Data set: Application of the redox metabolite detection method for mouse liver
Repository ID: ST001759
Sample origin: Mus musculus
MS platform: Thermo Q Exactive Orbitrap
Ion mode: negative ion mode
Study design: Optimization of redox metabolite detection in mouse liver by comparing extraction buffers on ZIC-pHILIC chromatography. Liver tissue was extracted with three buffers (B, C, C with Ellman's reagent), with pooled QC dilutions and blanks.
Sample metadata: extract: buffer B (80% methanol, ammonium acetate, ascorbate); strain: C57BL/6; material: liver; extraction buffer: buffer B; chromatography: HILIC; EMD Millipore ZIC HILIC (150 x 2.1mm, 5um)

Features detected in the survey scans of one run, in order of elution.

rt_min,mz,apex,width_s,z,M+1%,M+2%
15.05,306.985,5.0e4,6,-,-,-
15.05,458.903,3.4e4,4,-,-,-
15.05,611.148,3.2e4,4,-,-,-
15.05,257.982,3.0e4,8,-,-,-
15.05,465.140,2.8e4,4,-,-,-
15.05,323.029,2.8e4,9,-,-,-
15.05,426.023,2.5e4,5,-,-,-
15.05,665.110,2.2e4,5,-,-,-
15.06,86.000,1.2e5,14,-,-,-
15.06,114.020,4.0e4,77,-,-,-
15.06,142.051,3.2e4,18,-,-,-
15.06,221.182,2.0e4,8,-,-,-
15.06,152.989,1.8e4,8,-,-,-
15.09,123.009,2.6e4,39,-,-,-
15.09,173.118,2.4e4,9,-,-,-
15.09,276.932,2.4e4,8,-,-,-
15.11,242.052,4.1e4,23,-,-,-
15.11,366.116,3.0e4,3,-,-,-
15.11,138.942,2.1e4,59,-,-,-
15.11,312.902,2.0e4,14,-,-,-
15.14,139.015,1.9e4,17,-,-,-
15.14,254.221,1.9e4,7,-,-,-
15.14,123.020,1.8e4,8,-,-,-
15.19,352.895,2.1e4,5,-,-,-
15.19,128.997,1.8e4,9,-,-,-
15.19,305.213,1.8e4,10,-,-,-
15.21,134.973,2.2e4,14,-,-,-
15.24,340.125,5.9e4,7,-,-,-
15.24,304.061,3.2e4,8,-,-,-
15.24,323.079,2.5e4,5,-,-,-
15.24,476.162,2.0e4,8,-,-,-
15.24,188.955,2.0e4,14,-,-,-
15.26,116.035,2.5e4,27,-,-,-
15.26,236.174,1.8e4,3,-,-,-
15.29,503.055,8.4e4,7,1,22,-
15.29,306.986,4.0e4,6,-,-,-
15.29,145.014,3.8e4,9,-,-,-
15.29,286.921,2.6e4,6,-,-,-
15.29,166.015,1.8e4,29,-,-,-
15.31,179.056,3.1e4,35,-,-,-
